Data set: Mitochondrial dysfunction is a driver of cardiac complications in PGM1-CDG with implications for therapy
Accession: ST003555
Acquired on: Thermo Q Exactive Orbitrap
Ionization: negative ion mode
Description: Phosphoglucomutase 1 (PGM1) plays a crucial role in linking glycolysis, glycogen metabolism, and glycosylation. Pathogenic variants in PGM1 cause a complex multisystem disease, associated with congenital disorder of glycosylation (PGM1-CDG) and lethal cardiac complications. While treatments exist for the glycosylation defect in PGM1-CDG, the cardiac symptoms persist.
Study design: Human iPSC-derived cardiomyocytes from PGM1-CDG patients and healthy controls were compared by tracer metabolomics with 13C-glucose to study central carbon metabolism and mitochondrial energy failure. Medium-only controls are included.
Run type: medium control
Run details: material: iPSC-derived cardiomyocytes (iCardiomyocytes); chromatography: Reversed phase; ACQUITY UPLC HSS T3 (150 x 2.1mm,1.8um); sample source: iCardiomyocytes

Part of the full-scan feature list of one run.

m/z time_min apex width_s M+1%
116.929 6.68 1.7e7 7 -
141.017 6.78 2.2e7 3 -
116.929 6.78 1.8e7 9 -
141.017 6.91 2.2e7 3 -
234.976 6.92 3.0e7 99 -
116.929 7.14 2.1e7 3 -
116.929 7.28 2.0e7 5 -
141.017 7.39 2.8e7 22 -
141.017 7.50 2.9e7 3 -
116.929 7.53 2.3e7 4 -
116.929 7.60 2.6e7 6 -
116.929 7.66 2.4e7 3 -
116.929 7.75 2.8e7 3 -
234.976 7.78 3.8e7 87 -
116.929 7.91 2.7e7 4 -
141.017 7.93 3.9e7 38 -
236.971 7.93 1.4e7 184 -
116.929 7.94 3.0e7 3 -
235.974 7.94 2.6e7 130 -
116.929 7.97 3.1e7 4 -
116.929 8.05 2.8e7 3 -
141.017 8.15 3.3e7 2 -
116.929 8.23 2.8e7 3 -
141.017 8.36 2.2e7 5 -
116.929 8.44 2.0e7 4 -
134.895 8.60 2.8e7 5 -
116.929 8.68 1.6e7 9 -
134.895 8.77 3.9e7 3 -
96.970 8.79 1.7e7 4 -
136.892 8.79 1.5e7 4 -
96.970 8.85 2.8e7 2 -
96.970 8.87 5.0e7 2 -
132.946 8.87 1.5e7 3 -
134.895 8.89 6.0e7 3 -
96.970 8.90 7.9e7 2 -
136.892 8.90 2.1e7 9 -
134.895 8.93 8.9e7 7 0
96.970 8.93 7.7e7 4 0
96.970 8.95 6.8e7 3 -
132.946 8.95 2.5e7 3 -
194.946 8.95 2.1e7 9 -
132.946 8.97 2.3e7 8 -
96.970 8.98 5.2e7 4 -
70.946 8.98 1.6e7 5 -
72.943 8.99 1.6e7 3 -
70.946 9.01 1.8e7 5 -
72.943 9.01 1.8e7 5 -
200.098 9.01 1.5e7 9 9
128.035 9.04 1.1e8 3 8
136.892 9.05 2.1e7 3 -
132.946 9.05 1.5e7 3 -
134.895 9.06 6.3e7 5 -
128.035 9.10 2.6e8 3 6
96.970 9.12 5.5e7 7 -
128.035 9.13 5.4e8 3 -
96.970 9.15 5.4e7 3 -
96.970 9.18 5.5e7 6 -
128.035 9.18 6.7e8 2 0
115.921 9.18 1.7e7 10 -
128.035 9.21 6.7e8 4 6
141.017 9.21 2.3e7 5 -
226.012 9.21 1.7e7 11 -
128.035 9.23 6.8e8 10 6
210.038 9.23 1.4e7 14 8
116.929 9.26 3.6e7 3 -
116.929 9.33 4.4e7 6 -
115.921 9.33 1.9e7 5 -
141.017 9.35 3.5e7 9 -
96.970 9.36 5.2e7 3 -
96.970 9.38 5.1e7 6 -
96.970 9.46 4.6e7 3 -
141.017 9.46 4.2e7 8 -
116.929 9.47 4.5e7 3 -
115.921 9.47 2.2e7 6 -
96.970 9.51 4.4e7 9 -
87.009 9.56 2.0e7 14 -
116.929 9.58 4.9e7 8 -
141.017 9.58 4.5e7 12 -
103.040 9.63 1.7e7 5 -
96.970 9.66 3.6e7 3 -
141.017 9.67 4.6e7 11 -
103.040 9.67 1.8e7 2 -
116.929 9.68 4.6e7 3 -
141.017 9.68 4.4e7 2 -
96.970 9.70 3.6e7 8 -
103.040 9.72 2.2e7 6 -
87.009 9.75 2.5e7 10 -
115.921 9.82 2.7e7 29 1
103.040 9.82 2.3e7 8 -
141.017 9.84 4.4e7 6 -
87.009 9.85 2.7e7 7 -
103.040 9.86 2.3e7 3 -
116.929 9.90 3.8e7 2 -
103.040 9.90 2.1e7 13 -
141.017 9.91 3.9e7 7 -
87.009 9.92 2.6e7 9 -
116.929 9.94 3.8e7 6 -
116.929 10.01 3.3e7 2 -
116.929 10.05 3.5e7 3 -
96.970 10.06 1.8e7 3 -
141.017 10.09 3.5e7 6 -
87.009 10.09 2.6e7 10 -
96.970 10.13 1.6e7 3 -
116.929 10.17 3.0e7 3 -
115.921 10.18 2.7e7 10 -
103.040 10.19 1.7e7 2 -
87.009 10.21 2.4e7 2 -
115.921 10.21 2.4e7 3 -
96.970 10.21 1.6e7 5 -
103.040 10.24 1.9e7 5 -
87.009 10.25 2.6e7 14 -
103.040 10.26 2.1e7 2 -
115.921 10.33 3.2e7 3 -
116.929 10.34 4.4e7 4 -
115.921 10.38 2.8e7 3 -
141.017 10.39 4.1e7 2 -
116.929 10.39 3.8e7 2 -
141.017 10.45 4.7e7 31 5
115.921 10.46 3.1e7 4 -
103.040 10.47 2.9e7 43 -
96.970 10.47 1.7e7 5 -
130.944 10.48 1.4e7 6 -
87.009 10.50 3.6e7 6 -
87.009 10.52 3.3e7 2 -
115.921 10.52 2.7e7 2 -
87.009 10.54 3.6e7 2 -
87.009 10.59 4.8e7 3 -
130.944 10.59 1.4e7 5 -
87.009 10.61 4.3e7 3 -
87.009 10.63 4.8e7 3 -
87.009 10.70 5.1e7 5 -
116.929 10.74 3.6e7 2 -
87.009 10.76 5.2e7 2 -
141.017 10.81 4.2e7 8 -
116.929 10.81 4.0e7 9 -
115.921 10.81 3.5e7 8 -
87.009 10.82 5.4e7 7 -
141.017 10.83 3.9e7 21 -
87.009 10.86 5.3e7 2 -
116.929 10.88 3.1e7 2 -
130.944 10.91 1.4e7 5 -
116.929 10.93 3.1e7 3 -
87.009 10.95 6.3e7 8 -
115.921 10.95 3.3e7 3 -
87.009 11.02 6.1e7 3 -
116.929 11.06 2.9e7 5 -
116.929 11.11 2.7e7 5 -
103.040 11.11 2.0e7 5 -
87.009 11.12 6.3e7 7 3
116.929 11.16 2.7e7 3 -
116.929 11.19 2.7e7 5 -
141.017 11.20 3.5e7 10 -
87.009 11.21 6.2e7 6 -
103.040 11.21 2.0e7 20 -
115.921 11.24 2.9e7 3 -
87.009 11.25 5.3e7 2 -
116.929 11.29 2.9e7 6 -
115.921 11.30 3.2e7 5 -
87.009 11.31 5.5e7 12 -
87.009 11.32 5.0e7 2 -
116.929 11.41 2.5e7 2 -
141.017 11.42 3.4e7 12 -
116.929 11.44 2.8e7 3 -
141.017 11.47 3.4e7 19 -
115.921 11.47 3.1e7 6 -
87.009 11.52 4.1e7 8 -
115.921 11.57 3.4e7 5 -
116.929 11.57 2.9e7 8 -
87.009 11.62 3.2e7 3 -
116.929 11.63 2.8e7 2 -
87.045 11.64 1.8e7 9 -
103.040 11.64 1.6e7 25 -
101.024 11.64 1.6e7 5 -
115.921 11.66 2.9e7 3 -
87.009 11.68 3.3e7 3 -
115.921 11.69 3.4e7 10 -
116.929 11.69 3.0e7 6 -
101.024 11.69 1.8e7 5 -
130.944 11.69 1.5e7 38 1
87.009 11.70 2.9e7 2 -
87.045 11.72 2.0e7 5 -
116.929 11.73 2.5e7 3 -
141.017 11.76 3.1e7 3 -
87.009 11.76 2.7e7 3 -
116.929 11.76 2.7e7 3 -
87.045 11.83 2.5e7 2 -
101.024 11.85 2.6e7 2 -
87.009 11.85 2.5e7 7 -
141.017 11.86 3.2e7 12 -
116.929 11.90 2.1e7 2 -
87.009 11.94 2.1e7 2 -
87.045 11.96 3.7e7 11 -
101.024 11.96 3.3e7 5 -
115.921 11.97 2.7e7 6 -
87.009 12.01 2.0e7 6 -
87.045 12.02 4.0e7 3 -
101.024 12.04 3.6e7 16 -
115.921 12.06 3.3e7 10 -
141.017 12.07 3.0e7 7 -
116.929 12.07 2.4e7 8 -
87.009 12.10 2.0e7 5 -
87.045 12.13 5.9e7 10 -
115.921 12.14 2.7e7 3 -
141.017 12.15 3.0e7 3 -
87.009 12.15 1.8e7 5 -
130.944 12.15 1.4e7 20 -
115.921 12.22 3.1e7 9 -
87.045 12.23 6.4e7 8 -
141.017 12.23 2.8e7 3 -
141.017 12.31 2.7e7 5 -
87.045 12.32 7.6e7 3 -
87.045 12.34 9.0e7 2 -
115.921 12.34 3.4e7 10 -
116.929 12.34 2.4e7 3 -
101.024 12.36 3.8e7 8 -
87.045 12.42 1.0e8 6 -
87.045 12.44 1.1e8 2 -
101.024 12.47 3.9e7 19 5
87.045 12.48 1.0e8 2 0
115.921 12.48 3.1e7 8 -
116.929 12.48 2.2e7 5 -
87.045 12.50 1.0e8 2 -
116.929 12.51 1.8e7 3 -
87.045 12.53 8.9e7 6 -
141.017 12.55 2.8e7 7 -
141.017 12.60 2.8e7 7 -
116.929 12.61 1.8e7 3 -
116.929 12.71 1.9e7 3 -
141.017 12.75 2.8e7 10 -
116.929 12.75 2.1e7 5 -
87.045 12.76 1.1e8 3 -
101.024 12.80 1.4e7 10 -
141.017 12.84 2.4e7 3 -
87.045 12.85 1.3e8 2 -
87.045 12.87 1.3e8 2 -
87.045 12.88 1.3e8 2 -
115.921 12.88 2.7e7 4 -
141.017 12.88 2.6e7 3 -
141.017 12.91 2.7e7 3 -
115.921 12.91 2.7e7 2 -
115.921 12.94 2.9e7 16 -
87.045 12.98 1.5e8 2 -
87.045 13.04 1.5e8 4 -
141.017 13.07 2.9e7 14 -
87.045 13.08 1.6e8 3 5
87.045 13.13 1.5e8 5 -
116.929 13.17 1.9e7 4 -
87.045 13.19 1.4e8 9 -
116.929 13.22 1.7e7 2 -
116.929 13.24 1.6e7 3 -
141.017 13.25 2.9e7 6 -
115.921 13.25 2.7e7 9 -
117.019 13.29 1.4e7 5 -
87.045 13.33 1.1e8 3 -
116.929 13.33 2.0e7 8 -
115.921 13.35 2.4e7 7 -
87.045 13.37 9.9e7 2 -
87.045 13.40 9.1e7 5 0
117.019 13.41 2.2e7 2 5
117.019 13.43 2.6e7 3 4
116.929 13.43 1.8e7 3 -
87.045 13.44 7.9e7 2 -
87.045 13.50 8.0e7 5 -
115.921 13.55 2.4e7 5 -
87.045 13.56 7.0e7 12 -
133.014 13.56 3.2e7 3 -
141.017 13.56 3.1e7 16 -
116.929 13.56 2.1e7 3 -
147.030 13.60 1.6e7 8 -
115.040 13.60 1.6e7 3 -
133.014 13.62 4.6e7 5 -
115.921 13.68 2.0e7 3 -
133.014 13.70 7.1e7 5 -
147.030 13.70 2.9e7 6 -
115.040 13.72 3.2e7 7 -
87.045 13.72 5.7e7 25 -
115.040 13.74 4.8e7 4 -
115.921 13.80 2.0e7 3 -
116.929 13.80 1.5e7 5 -
115.040 13.81 5.5e7 8 -
141.017 13.81 2.6e7 2 -
116.929 13.81 1.7e7 3 -
133.014 13.83 1.0e8 3 -
147.030 13.88 5.8e7 11 -
141.017 13.90 2.6e7 9 -
129.019 13.90 1.4e7 8 -
133.014 13.93 1.3e8 6 4
147.030 13.93 7.8e7 10 6
116.929 13.93 1.7e7 5 -
116.929 13.97 1.5e7 4 -
133.014 14.00 1.2e8 3 0
141.017 14.03 2.3e7 3 -
133.014 14.05 9.3e7 5 -
145.014 14.08 3.2e7 5 -
115.921 14.10 2.4e7 5 -
116.929 14.10 1.7e7 8 -
87.045 14.12 3.5e7 3 -
115.921 14.14 1.9e7 3 -
115.040 14.15 8.4e7 4 6
145.014 14.16 6.4e7 6 -
212.075 14.17 1.6e7 160 -
115.040 14.19 8.6e7 14 -
101.024 14.19 1.5e7 6 -
115.040 14.21 8.4e7 2 -
87.045 14.21 3.5e7 10 -
145.014 14.25 7.4e7 6 -
116.929 14.25 1.6e7 5 -
101.024 14.30 2.0e7 6 -
145.014 14.31 9.7e7 5 5
87.045 14.34 3.0e7 2 -
145.014 14.35 8.3e7 2 -
101.024 14.36 1.9e7 4 5
101.024 14.39 1.8e7 12 -
145.014 14.42 7.7e7 9 -
115.040 14.44 3.3e7 2 -
141.017 14.44 2.1e7 2 -
133.014 14.44 1.8e7 2 -
87.045 14.45 2.9e7 11 -
115.921 14.45 2.5e7 19 -
116.929 14.45 1.7e7 12 -
96.960 14.51 1.8e7 3 -
115.040 14.58 2.5e7 2 -
96.960 14.58 2.3e7 2 -
116.929 14.58 1.7e7 7 -
96.960 14.65 3.8e7 5 -
87.045 14.65 2.6e7 12 -
116.929 14.65 1.5e7 6 -
96.960 14.67 3.9e7 2 -
96.960 14.69 7.0e7 4 -
115.921 14.69 2.3e7 12 -
115.040 14.70 1.8e7 5 -
96.960 14.74 7.1e7 3 0
116.929 14.74 1.5e7 2 -
194.927 14.74 1.4e7 9 -
96.960 14.78 5.7e7 5 -
116.929 14.79 1.4e7 4 -
87.045 14.80 2.4e7 5 -
115.921 14.88 2.4e7 4 -
202.109 14.90 4.0e7 33 10
115.921 14.92 2.4e7 6 -
87.045 14.95 2.3e7 7 -
141.017 14.97 2.3e7 5 -
115.921 15.00 2.4e7 4 -
116.929 15.00 1.7e7 16 -
87.045 15.09 2.2e7 2 -
141.017 15.10 2.5e7 10 -
116.929 15.12 1.7e7 6 -
141.017 15.16 2.8e7 3 -
115.921 15.16 2.6e7 9 -
116.929 15.18 1.6e7 2 -
115.921 15.19 2.3e7 3 -
87.045 15.20 2.2e7 12 -
145.087 15.26 1.6e7 13 -
116.929 15.35 1.6e7 4 -
115.921 15.41 2.6e7 2 -
87.045 15.41 2.1e7 6 -
87.045 15.43 1.9e7 2 -
87.045 15.53 1.8e7 3 -
115.921 15.54 2.9e7 13 -
87.045 15.54 2.1e7 10 -
116.929 15.54 1.9e7 13 -
145.087 15.54 1.8e7 10 7
116.929 15.64 1.5e7 3 -
141.017 15.70 2.0e7 4 -
115.921 15.71 2.6e7 8 -
87.045 15.74 2.0e7 10 -
87.045 15.88 2.0e7 27 -
115.921 15.89 2.6e7 4 -
116.929 15.89 1.7e7 9 -
116.929 15.94 1.9e7 5 -
115.921 16.05 2.5e7 2 -
115.921 16.11 2.9e7 6 -
116.929 16.11 1.9e7 4 -
175.061 16.11 1.6e7 14 8
141.017 16.12 1.6e7 5 -
115.921 16.16 2.6e7 2 -
141.017 16.22 1.6e7 5 -
115.921 16.23 2.8e7 5 -
116.929 16.29 1.9e7 2 -
87.045 16.29 1.8e7 3 -
115.921 16.40 2.9e7 6 -
87.045 16.45 1.8e7 3 -
115.921 16.46 2.6e7 2 -
159.103 16.51 1.9e7 5 -
87.045 16.52 1.9e7 17 -
130.944 16.53 1.4e7 61 -
159.103 16.64 4.4e7 6 -
87.045 16.65 1.8e7 2 -
116.929 16.68 1.7e7 2 -
87.045 16.69 1.8e7 2 -
159.103 16.70 4.5e7 6 -
115.921 16.70 3.1e7 16 -
116.929 16.70 1.9e7 5 -
87.045 16.71 1.9e7 2 -
115.921 16.73 2.5e7 2 -
87.045 16.73 1.8e7 5 -
159.103 16.78 3.2e7 2 -
87.045 16.79 1.9e7 7 -
115.921 16.86 3.0e7 4 -
115.921 16.89 2.6e7 3 -
